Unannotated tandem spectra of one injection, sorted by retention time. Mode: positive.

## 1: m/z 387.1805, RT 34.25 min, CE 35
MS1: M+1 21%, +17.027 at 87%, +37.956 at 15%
(378.1048, 5)
(369.1552, 20)
(296.3202, 38)
(281.1619, 100)
(265.1286, 31)
(263.0416, 57)
(245.1711, 18)
(233.1311, 29)
(203.0522, 7)
(145.1683, 17)
(137.1835, 10)
(127.0833, 32)
(119.1188, 43)

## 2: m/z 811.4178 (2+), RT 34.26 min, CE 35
(1222.5051, 9)
(1221.4745, 4)
(1166.5908, 6)
(1165.4718, 20)
(1164.4663, 9)
(1066.4463, 7)
(1065.4685, 5)
(801.9694, 5)
(793.9629, 8)
(793.1770, 6)
(789.0764, 7)
(788.3477, 18)
(737.0579, 100)
(736.4388, 26)
(728.4698, 5)
(722.8000, 12)
(681.0527, 13)
(680.2806, 54)
(666.2005, 12)

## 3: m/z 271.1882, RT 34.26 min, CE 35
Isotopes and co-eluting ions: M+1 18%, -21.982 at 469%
(254.2893, 4)
(253.3178, 100)
(252.2810, 7)
(243.0115, 5)
(239.0335, 7)
(235.2844, 5)
(229.8300, 5)
(225.0984, 12)
(216.9562, 7)
(212.9595, 4)
(211.1937, 13)
(197.0506, 4)
(189.2416, 12)
(183.0699, 6)
(171.1360, 8)
(161.1075, 8)
(131.0145, 6)
(77.0292, 10)

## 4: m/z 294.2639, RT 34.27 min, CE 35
(249.0657, 100)

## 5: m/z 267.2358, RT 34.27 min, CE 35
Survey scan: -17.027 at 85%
(258.2709, 31)
(250.0593, 36)
(249.1468, 100)
(239.8696, 13)
(238.9523, 11)
(223.2766, 6)
(203.9741, 7)
(202.9206, 8)

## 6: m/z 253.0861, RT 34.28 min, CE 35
(239.1936, 9)
(238.1336, 23)
(225.1090, 7)
(211.0710, 5)
(184.9751, 11)
(182.0215, 6)
(169.1232, 6)
(167.1550, 6)
(152.0692, 6)
(151.1249, 100)
(129.1297, 13)

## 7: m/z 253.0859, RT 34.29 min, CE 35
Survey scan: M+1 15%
(238.9384, 8)
(238.0894, 17)
(224.8249, 4)
(197.2263, 11)
(169.1482, 5)
(152.0896, 6)
(151.0732, 100)
(129.1693, 12)

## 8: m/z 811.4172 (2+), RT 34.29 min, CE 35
(1222.5841, 8)
(1166.5651, 5)
(1165.5404, 13)
(1164.4243, 5)
(1066.4487, 5)
(793.6544, 7)
(788.5502, 18)
(736.9800, 100)
(728.0380, 4)
(722.7218, 7)
(680.9745, 10)
(680.2543, 35)
(666.4617, 9)

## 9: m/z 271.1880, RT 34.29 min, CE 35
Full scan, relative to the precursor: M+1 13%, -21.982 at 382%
(256.0906, 9)
(253.9254, 12)
(253.2175, 100)
(243.2754, 8)
(229.2862, 7)
(223.2427, 4)
(210.9296, 7)
(197.1329, 5)
(155.1746, 26)
(129.0765, 8)
(109.0183, 7)

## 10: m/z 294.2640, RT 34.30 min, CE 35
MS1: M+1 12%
(249.0579, 100)

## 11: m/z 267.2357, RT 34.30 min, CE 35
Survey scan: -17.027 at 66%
(258.7881, 6)
(258.0789, 40)
(250.2048, 16)
(249.2416, 100)
(239.9844, 17)
(238.8300, 16)
(226.1101, 5)
(222.2188, 5)
(211.0747, 7)
(204.1425, 6)
(203.1367, 12)
(201.9799, 6)

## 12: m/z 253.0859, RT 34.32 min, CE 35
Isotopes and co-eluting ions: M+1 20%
(238.2156, 21)
(225.0311, 10)
(151.1014, 100)
(129.0616, 10)

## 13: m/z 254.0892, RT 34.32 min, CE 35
(239.0463, 17)
(226.1290, 19)
(152.1234, 100)
(151.1311, 61)

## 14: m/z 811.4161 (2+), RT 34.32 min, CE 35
(1222.4938, 6)
(1166.5477, 6)
(1165.5421, 23)
(1164.4229, 6)
(1066.4817, 9)
(1065.4443, 5)
(793.6674, 10)
(788.4662, 24)
(737.4658, 29)
(736.7703, 100)
(727.8143, 5)
(723.4863, 5)
(722.8168, 12)
(680.9799, 15)
(680.2562, 55)
(666.8721, 4)
(666.1729, 10)

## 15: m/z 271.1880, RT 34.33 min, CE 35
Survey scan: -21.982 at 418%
(262.2227, 11)
(253.1471, 100)
(235.2594, 4)
(227.2326, 5)
(224.9179, 4)
(221.2340, 14)
(215.2292, 8)
(193.2067, 7)
(171.1775, 14)
(165.1621, 7)
(155.0853, 6)
(134.8540, 5)
(126.8753, 13)

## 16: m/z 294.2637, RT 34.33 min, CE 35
(249.0518, 100)

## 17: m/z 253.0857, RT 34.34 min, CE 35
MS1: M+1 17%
(239.0233, 5)
(238.2144, 17)
(224.9180, 6)
(210.9701, 8)
(197.0825, 9)
(185.0941, 5)
(167.2131, 6)
(152.0746, 7)
(151.1200, 100)
(104.9623, 6)

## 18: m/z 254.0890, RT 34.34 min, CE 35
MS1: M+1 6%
(239.1504, 29)
(226.1785, 15)
(208.2653, 6)
(168.1924, 8)
(166.2022, 4)
(153.1348, 5)
(152.0941, 73)
(151.0867, 100)
(129.0222, 12)

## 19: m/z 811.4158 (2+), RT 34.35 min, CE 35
(1222.6194, 10)
(1166.4902, 6)
(1165.5637, 18)
(1164.6135, 12)
(1066.4277, 9)
(1065.4099, 6)
(793.5609, 11)
(789.0389, 9)
(788.2584, 13)
(737.5389, 34)
(736.7667, 100)
(728.0086, 5)
(722.8489, 16)
(680.4024, 64)
(666.4819, 14)
(665.7274, 4)

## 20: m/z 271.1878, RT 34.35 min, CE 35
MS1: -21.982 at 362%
(253.1650, 100)
(252.3119, 17)
(229.1990, 12)
(224.8895, 14)
(220.8942, 7)
(210.9322, 15)
(205.1790, 6)
(204.0309, 9)
(201.2100, 5)
(191.0809, 7)
(181.2334, 10)
(171.9590, 8)
(171.0751, 5)
(169.1475, 19)
(156.9593, 15)
(147.1387, 47)
(139.0827, 4)
(120.9005, 8)

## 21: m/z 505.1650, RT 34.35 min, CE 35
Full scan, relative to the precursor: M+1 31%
(487.1953, 19)
(486.4496, 7)
(485.0806, 5)
(477.2569, 12)
(470.0117, 10)
(469.3920, 19)
(461.5145, 8)
(445.4866, 39)
(444.3545, 8)
(443.7385, 14)
(442.6764, 6)
(431.8387, 12)
(428.3449, 17)
(424.0645, 7)
(421.4748, 4)
(417.3974, 11)
(412.1954, 11)
(383.2985, 9)
(335.1833, 5)
(325.0941, 7)
(281.1862, 6)
(253.1444, 100)

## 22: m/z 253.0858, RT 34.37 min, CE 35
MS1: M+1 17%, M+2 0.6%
(239.0447, 5)
(238.0529, 13)
(225.1103, 17)
(197.1452, 6)
(185.1033, 9)
(151.0319, 100)

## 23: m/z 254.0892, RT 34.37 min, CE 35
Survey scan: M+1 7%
(239.1577, 16)
(235.9736, 4)
(198.1688, 9)
(179.9350, 6)
(153.0350, 12)
(152.1162, 100)
(151.1127, 95)
(130.1159, 12)
(102.9845, 8)

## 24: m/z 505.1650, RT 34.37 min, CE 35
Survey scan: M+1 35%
(491.5862, 6)
(487.3255, 18)
(486.5910, 5)
(464.4800, 5)
(445.4056, 13)
(253.1575, 100)

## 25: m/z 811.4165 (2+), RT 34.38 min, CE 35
(1222.6074, 7)
(1166.5254, 5)
(1165.5173, 14)
(1164.4514, 6)
(1066.4191, 5)
(793.6333, 10)
(788.4756, 17)
(737.8895, 6)
(736.9198, 100)
(728.1511, 4)
(722.9572, 11)
(680.9554, 13)
(680.2437, 41)
(667.0589, 4)
(666.1760, 9)

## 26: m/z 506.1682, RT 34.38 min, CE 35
(488.2580, 17)
(487.3962, 8)
(462.7083, 10)
(459.7550, 13)
(446.2366, 6)
(432.6832, 20)
(431.8069, 12)
(384.4470, 9)
(380.3465, 6)
(284.2038, 6)
(254.2477, 71)
(253.2800, 100)

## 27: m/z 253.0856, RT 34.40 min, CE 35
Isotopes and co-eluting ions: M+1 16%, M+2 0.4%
(239.2204, 5)
(238.2003, 15)
(225.1715, 6)
(151.9585, 6)
(151.0439, 100)

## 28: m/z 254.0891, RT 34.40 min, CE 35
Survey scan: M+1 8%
(240.1068, 6)
(239.0344, 26)
(225.9981, 15)
(197.9703, 6)
(186.0082, 6)
(153.1160, 7)
(152.1052, 74)
(151.0041, 100)
(130.0592, 7)
(129.1650, 7)

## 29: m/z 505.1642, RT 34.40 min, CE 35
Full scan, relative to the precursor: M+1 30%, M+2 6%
(496.3418, 20)
(487.2093, 38)
(461.2163, 8)
(445.4470, 100)
(444.1972, 44)
(440.9854, 15)
(415.2124, 32)
(398.3198, 18)
(393.3637, 23)
(378.1164, 10)
(317.3171, 7)
(304.2940, 25)
(269.2245, 5)
(253.2968, 51)
(241.2436, 5)

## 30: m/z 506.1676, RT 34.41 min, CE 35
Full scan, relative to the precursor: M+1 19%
(487.5234, 5)
(432.7284, 5)
(322.3806, 5)
(254.1210, 54)
(253.1467, 100)

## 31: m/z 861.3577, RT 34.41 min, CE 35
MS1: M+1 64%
(843.3655, 33)
(841.7463, 24)
(831.6393, 10)
(829.5784, 100)
(799.3079, 5)
(745.9255, 11)
(681.0627, 6)
(609.0363, 8)
(607.8342, 7)
(603.2817, 4)
(556.7976, 7)
(481.9153, 18)
(447.3619, 7)
(443.0775, 11)

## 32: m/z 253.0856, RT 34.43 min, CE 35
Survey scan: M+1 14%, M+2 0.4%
(238.1630, 15)
(225.1262, 5)
(197.2248, 5)
(152.0431, 7)
(151.0808, 100)
(129.0908, 9)
(103.1290, 4)

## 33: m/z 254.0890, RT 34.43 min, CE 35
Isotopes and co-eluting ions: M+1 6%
(240.1984, 10)
(239.0734, 27)
(186.1698, 7)
(183.2310, 5)
(168.1957, 5)
(153.1680, 8)
(152.1167, 100)
(151.0818, 70)
(130.1112, 5)
(129.1178, 8)

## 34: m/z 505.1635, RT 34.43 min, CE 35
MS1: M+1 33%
(487.3759, 12)
(485.1811, 21)
(476.0346, 4)
(473.1804, 12)
(461.2942, 9)
(460.1356, 7)
(459.3477, 10)
(445.2906, 54)
(441.9140, 10)
(426.0075, 12)
(391.3852, 12)
(385.4685, 13)
(384.8120, 7)
(369.2020, 14)
(357.2089, 6)
(355.1050, 5)
(309.0433, 8)
(291.2400, 5)
(282.3534, 5)
(253.1930, 100)
(195.2042, 5)
(187.0929, 9)

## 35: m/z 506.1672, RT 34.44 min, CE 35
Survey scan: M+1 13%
(254.2040, 92)
(253.1260, 100)

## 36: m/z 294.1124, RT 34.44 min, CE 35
(290.2364, 6)
(281.8480, 5)
(276.2227, 12)
(273.1321, 23)
(249.0849, 100)
(153.9427, 11)

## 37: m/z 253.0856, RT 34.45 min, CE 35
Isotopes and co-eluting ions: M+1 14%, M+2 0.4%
(238.1585, 12)
(225.1851, 14)
(197.0777, 9)
(179.1514, 5)
(152.1758, 9)
(151.1123, 100)
(103.1414, 7)

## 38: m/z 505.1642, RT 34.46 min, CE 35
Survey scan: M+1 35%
(487.3994, 27)
(486.4755, 9)
(477.3677, 19)
(468.9938, 10)
(460.9037, 10)
(460.0382, 20)
(459.2041, 15)
(446.1574, 20)
(445.1014, 100)
(419.9210, 7)
(414.2998, 9)
(407.3545, 18)
(377.3931, 7)
(335.3861, 31)
(275.2802, 30)
(271.0520, 12)
(253.2636, 55)
(195.1600, 8)
(193.0655, 22)

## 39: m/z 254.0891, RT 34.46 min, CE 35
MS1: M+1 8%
(240.1614, 6)
(239.1514, 29)
(238.0941, 4)
(226.2063, 16)
(186.1176, 6)
(168.1470, 8)
(153.0716, 4)
(152.1521, 75)
(151.1197, 100)
(130.1056, 11)
(129.1245, 9)

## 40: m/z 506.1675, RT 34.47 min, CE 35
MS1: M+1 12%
(445.2293, 6)
(254.1375, 88)
(253.1530, 100)

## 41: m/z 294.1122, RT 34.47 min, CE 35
(285.8753, 7)
(281.9842, 6)
(273.2660, 49)
(269.7494, 12)
(254.1946, 4)
(253.2325, 8)
(250.1398, 7)
(249.1305, 100)
(238.1493, 6)
(154.1239, 11)
(137.1404, 12)

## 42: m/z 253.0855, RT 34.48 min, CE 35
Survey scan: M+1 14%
(239.1900, 8)
(238.1749, 27)
(225.1246, 7)
(197.1174, 6)
(179.2132, 5)
(152.1467, 7)
(151.0476, 100)
(129.1152, 6)
(103.1413, 5)

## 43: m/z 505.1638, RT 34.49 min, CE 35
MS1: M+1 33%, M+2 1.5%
(495.9243, 37)
(487.6627, 10)
(486.9294, 40)
(477.1462, 9)
(470.7174, 12)
(445.3819, 100)
(421.4729, 21)
(382.7023, 40)
(340.1792, 34)
(337.9119, 8)
(334.2834, 16)
(313.3556, 21)
(307.2928, 12)
(305.2867, 20)
(299.1699, 12)
(286.0614, 11)
(252.9768, 73)
(248.7616, 27)
(227.2176, 14)
(192.9828, 12)

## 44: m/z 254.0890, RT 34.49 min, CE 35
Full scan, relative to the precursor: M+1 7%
(240.2233, 7)
(239.1660, 36)
(226.2078, 16)
(168.1231, 5)
(157.0816, 4)
(153.0722, 7)
(152.1051, 100)
(151.0265, 84)
(129.9925, 9)
(129.0313, 11)

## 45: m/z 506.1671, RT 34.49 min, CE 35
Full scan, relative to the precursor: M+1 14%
(445.3091, 4)
(254.1908, 97)
(253.0979, 100)

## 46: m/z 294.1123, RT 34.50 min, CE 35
(282.0515, 4)
(273.1289, 9)
(249.1056, 100)

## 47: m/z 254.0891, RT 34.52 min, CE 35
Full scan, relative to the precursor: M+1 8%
(240.2639, 5)
(238.9740, 29)
(226.2805, 10)
(212.1787, 7)
(169.9552, 6)
(168.8353, 5)
(153.0481, 5)
(152.0960, 100)
(151.0613, 96)
(141.1392, 5)
(130.0305, 14)

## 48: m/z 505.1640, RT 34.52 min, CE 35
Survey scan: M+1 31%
(497.2445, 17)
(496.3038, 22)
(495.5572, 30)
(489.4068, 8)
(487.3620, 35)
(469.8067, 5)
(463.5518, 12)
(459.1422, 14)
(447.1962, 15)
(424.1712, 9)
(407.2325, 7)
(386.3091, 12)
(385.3137, 7)
(372.2143, 7)
(347.3484, 7)
(341.3448, 14)
(277.1714, 7)
(253.9262, 7)
(253.1804, 100)
(236.9862, 11)
(223.0042, 9)
(175.1827, 5)

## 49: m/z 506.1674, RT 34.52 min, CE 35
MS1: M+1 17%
(489.3459, 6)
(488.5294, 10)
(479.2967, 6)
(409.3604, 6)
(400.2380, 5)
(379.0617, 17)
(254.1751, 100)
(253.1073, 100)

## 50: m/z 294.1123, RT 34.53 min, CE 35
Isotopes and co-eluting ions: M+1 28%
(282.0634, 11)
(276.0617, 7)
(274.0824, 5)
(272.8673, 25)
(249.0602, 100)
(240.1638, 8)
(239.2811, 4)
(237.2081, 7)
(178.0706, 6)
(173.1446, 5)

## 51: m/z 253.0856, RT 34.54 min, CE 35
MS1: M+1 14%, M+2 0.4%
(238.2086, 17)
(196.9468, 11)
(152.0171, 7)
(151.0027, 100)
(129.0850, 12)
(103.0578, 4)

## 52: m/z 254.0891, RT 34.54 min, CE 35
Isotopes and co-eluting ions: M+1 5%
(239.1119, 32)
(226.1544, 18)
(198.1768, 7)
(186.2083, 15)
(168.0440, 4)
(153.1921, 4)
(152.1496, 96)
(151.1350, 100)
(129.0015, 12)
(123.0629, 7)

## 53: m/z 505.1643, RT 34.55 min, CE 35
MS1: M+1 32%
(489.0760, 16)
(488.1476, 4)
(487.3388, 26)
(482.0804, 23)
(470.4247, 7)
(469.7675, 6)
(461.2428, 34)
(460.4509, 5)
(459.7465, 5)
(449.1984, 16)
(445.2412, 28)
(435.3773, 9)
(420.0367, 4)
(390.9734, 9)
(373.7204, 10)
(355.3395, 13)
(279.1400, 5)
(253.1424, 100)
(223.8635, 4)

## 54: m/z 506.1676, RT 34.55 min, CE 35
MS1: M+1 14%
(488.3278, 26)
(487.2914, 6)
(475.3295, 4)
(470.2895, 12)
(460.5415, 6)
(446.1095, 8)
(437.8918, 19)
(389.3727, 6)
(385.2951, 8)
(348.0559, 14)
(336.2517, 6)
(322.3108, 9)
(310.1436, 12)
(292.6924, 9)
(254.1799, 82)
(253.0557, 100)

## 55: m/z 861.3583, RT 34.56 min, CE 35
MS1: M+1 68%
(843.9842, 11)
(843.3532, 10)
(842.5611, 23)
(841.5574, 4)
(829.6728, 100)
(803.5023, 8)
(780.4863, 8)
(777.7367, 6)
(754.3695, 13)
(731.0389, 13)
(649.6093, 9)
(609.3055, 33)
(608.3812, 13)
(606.0633, 5)
(599.6516, 4)
(564.3218, 11)
(555.2116, 8)
(504.5815, 11)

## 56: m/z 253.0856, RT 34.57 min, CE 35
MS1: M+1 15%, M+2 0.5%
(239.0509, 5)
(238.2500, 16)
(225.2327, 14)
(184.8257, 5)
(154.0852, 7)
(151.1471, 100)

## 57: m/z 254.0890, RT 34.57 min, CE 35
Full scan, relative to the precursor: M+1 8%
(239.1448, 25)
(226.0181, 7)
(198.0935, 10)
(195.1049, 5)
(186.1234, 10)
(180.1448, 6)
(169.9611, 7)
(153.1188, 6)
(152.1574, 100)
(151.0880, 67)
(130.1539, 7)
(129.0551, 5)

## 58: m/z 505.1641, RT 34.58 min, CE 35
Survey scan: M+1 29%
(495.3423, 6)
(487.5901, 26)
(486.3643, 7)
(460.8841, 5)
(445.3194, 8)
(444.4534, 12)
(424.1739, 12)
(399.7908, 6)
(378.9227, 5)
(291.3618, 5)
(289.0353, 5)
(283.1621, 8)
(282.0144, 4)
(273.1935, 4)
(254.2899, 5)
(253.1352, 100)
(249.0748, 4)
(231.2645, 5)
(228.2338, 5)

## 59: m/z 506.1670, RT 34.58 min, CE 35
(490.9832, 16)
(488.3468, 6)
(487.4257, 21)
(473.9980, 21)
(470.2370, 5)
(445.2670, 5)
(438.0672, 8)
(434.9372, 12)
(420.2797, 6)
(414.3561, 5)
(411.7894, 5)
(397.2495, 11)
(394.9894, 19)
(389.6598, 16)
(365.2910, 9)
(338.1054, 6)
(278.0804, 6)
(275.3370, 5)
(254.2609, 100)
(253.2167, 54)
(193.0927, 8)
(148.1343, 7)

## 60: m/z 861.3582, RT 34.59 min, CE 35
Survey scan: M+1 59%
(842.7089, 17)
(839.6005, 16)
(834.4443, 6)
(831.4821, 7)
(830.6274, 5)
(829.4337, 100)
(827.5134, 7)
(798.0673, 6)
(762.7176, 5)
(722.9813, 16)
(680.4318, 9)
(608.9770, 15)
(554.1335, 39)
(537.5132, 10)
(531.1508, 8)
(461.2455, 8)
(396.3310, 6)
(365.4090, 5)

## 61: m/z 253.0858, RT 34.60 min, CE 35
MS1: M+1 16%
(239.2256, 4)
(238.2038, 10)
(235.1526, 5)
(197.2026, 8)
(151.0508, 100)
(129.1346, 12)

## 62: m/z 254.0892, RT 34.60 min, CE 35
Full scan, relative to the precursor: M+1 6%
(239.1269, 19)
(226.1835, 14)
(225.2025, 6)
(186.1650, 6)
(152.1049, 91)
(151.0546, 100)
(146.1534, 5)
(130.1750, 5)

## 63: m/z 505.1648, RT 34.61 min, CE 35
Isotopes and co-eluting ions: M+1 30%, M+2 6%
(487.3857, 34)
(486.5365, 10)
(481.3748, 7)
(478.7813, 10)
(473.3578, 13)
(459.0121, 11)
(457.3002, 14)
(456.4403, 7)
(445.3354, 36)
(444.3975, 93)
(433.3191, 8)
(395.1646, 16)
(364.3543, 9)
(357.0061, 9)
(307.3289, 11)
(305.6967, 8)
(299.0087, 11)
(279.3381, 20)
(276.2198, 9)
(273.1443, 10)
(253.1100, 100)
(183.9780, 7)

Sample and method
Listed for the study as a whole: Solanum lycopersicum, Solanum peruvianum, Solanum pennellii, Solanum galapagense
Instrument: LTQ-FT (Thermo Fisher Scientific)
Sample: organism: Solanum peruvianum; cultivar: LA0372; tissue: fruit
Project: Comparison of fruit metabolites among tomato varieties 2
